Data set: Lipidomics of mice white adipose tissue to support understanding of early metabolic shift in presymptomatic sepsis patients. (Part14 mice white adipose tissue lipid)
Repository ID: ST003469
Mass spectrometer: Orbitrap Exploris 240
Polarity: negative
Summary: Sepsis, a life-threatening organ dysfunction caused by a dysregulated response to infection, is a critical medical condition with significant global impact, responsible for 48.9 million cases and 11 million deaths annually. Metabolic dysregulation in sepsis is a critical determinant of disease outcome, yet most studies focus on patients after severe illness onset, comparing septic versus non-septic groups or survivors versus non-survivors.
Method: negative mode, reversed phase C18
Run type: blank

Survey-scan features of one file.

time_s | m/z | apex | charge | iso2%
285 | 905.061 | 5.1e4 | 1 | 103
285 | 457.879 | 3.2e4 | - | -
285 | 722.795 | 2.9e4 | - | -
285 | 436.816 | 2.8e4 | - | -
285 | 793.168 | 4.6e4 | 1 | 81
285 | 880.060 | 3.5e4 | - | -
285 | 703.748 | 3.0e4 | - | -
285 | 686.772 | 2.5e4 | - | -
286 | 201.071 | 4.6e4 | - | -
286 | 202.073 | 2.4e4 | - | -
287 | 576.802 | 3.4e4 | - | -
287 | 628.806 | 2.8e4 | - | -
288 | 306.919 | 2.6e4 | - | -
288 | 508.122 | 2.5e4 | - | -
289 | 635.761 | 2.6e4 | - | -
289 | 799.140 | 2.8e4 | - | -
290 | 213.870 | 3.3e4 | - | -
290 | 462.879 | 2.3e4 | - | -
291 | 361.889 | 2.5e4 | - | -
291 | 712.774 | 2.8e4 | - | -
292 | 566.774 | 3.2e4 | - | -
293 | 447.106 | 3.1e4 | - | -
293 | 309.895 | 3.0e4 | - | -
293 | 768.791 | 3.0e4 | - | -
293 | 569.846 | 2.6e4 | - | -
293 | 379.156 | 2.5e4 | - | -
293 | 683.172 | 2.5e4 | - | -
294 | 1027.252 | 2.8e4 | - | -
295 | 247.840 | 2.4e4 | - | -
295 | 304.940 | 3.0e4 | - | -
295 | 266.968 | 2.6e4 | - | -
296 | 631.817 | 2.9e4 | - | -
296 | 644.789 | 2.5e4 | - | -
297 | 222.830 | 2.6e4 | - | -
298 | 880.215 | 2.8e4 | - | -
298 | 651.104 | 3.2e4 | - | -
298 | 212.929 | 2.4e4 | - | -
299 | 206.840 | 2.5e4 | - | -
300 | 657.158 | 3.1e4 | - | -
300 | 818.065 | 2.9e4 | - | -
300 | 411.881 | 2.5e4 | - | -
300 | 305.215 | 2.3e4 | - | -
300 | 799.142 | 2.5e4 | - | -
301 | 450.844 | 2.4e4 | - | -
302 | 732.177 | 2.8e4 | - | -
302 | 247.840 | 2.4e4 | - | -
302 | 204.980 | 2.5e4 | - | -
303 | 379.936 | 3.3e4 | - | -
303 | 503.066 | 2.3e4 | - | -
304 | 309.174 | 3.3e4 | - | -
304 | 644.789 | 2.7e4 | - | -
304 | 511.962 | 2.8e4 | - | -
304 | 1026.254 | 2.6e4 | - | -
304 | 491.359 | 2.6e4 | - | -
305 | 634.761 | 3.9e4 | - | -
305 | 598.007 | 2.6e4 | - | -
305 | 597.010 | 2.5e4 | - | -
306 | 581.140 | 2.7e4 | - | -
306 | 806.195 | 3.5e4 | - | -
306 | 233.930 | 2.7e4 | - | -
306 | 314.735 | 2.4e4 | - | -
306 | 447.972 | 2.3e4 | - | -
307 | 617.226 | 2.7e4 | - | -
307 | 635.760 | 2.4e4 | - | -
307 | 564.829 | 2.4e4 | - | -
307 | 491.829 | 2.3e4 | - | -
308 | 454.135 | 2.5e4 | - | -
308 | 523.988 | 2.4e4 | - | -
308 | 458.861 | 2.3e4 | - | -
310 | 229.881 | 2.4e4 | - | -
310 | 273.881 | 2.3e4 | - | -
310 | 566.774 | 3.8e4 | - | -
310 | 362.940 | 2.7e4 | - | -
310 | 221.852 | 2.6e4 | - | -
310 | 241.758 | 2.5e4 | - | -
310 | 211.949 | 2.4e4 | - | -
311 | 880.214 | 2.7e4 | - | -
312 | 492.831 | 3.1e4 | - | -
312 | 680.757 | 3.1e4 | - | -
312 | 508.816 | 2.7e4 | - | -
312 | 308.935 | 2.4e4 | - | -
312 | 734.018 | 2.3e4 | - | -
312 | 569.846 | 2.6e4 | - | -
313 | 254.924 | 2.5e4 | - | -
314 | 258.916 | 2.4e4 | - | -
314 | 305.900 | 2.4e4 | - | -
314 | 328.881 | 2.4e4 | - | -
315 | 670.028 | 3.1e4 | - | -
316 | 479.800 | 3.0e4 | - | -
316 | 818.067 | 2.7e4 | - | -
316 | 616.839 | 2.4e4 | - | -
317 | 551.800 | 3.5e4 | - | -
317 | 566.835 | 3.2e4 | - | -
317 | 886.052 | 2.9e4 | - | -
317 | 774.808 | 2.4e4 | - | -
317 | 789.146 | 2.3e4 | - | -
318 | 272.959 | 3.0e4 | - | -
318 | 734.019 | 2.5e4 | - | -
318 | 212.911 | 5.2e4 | - | -
318 | 563.832 | 2.4e4 | - | -
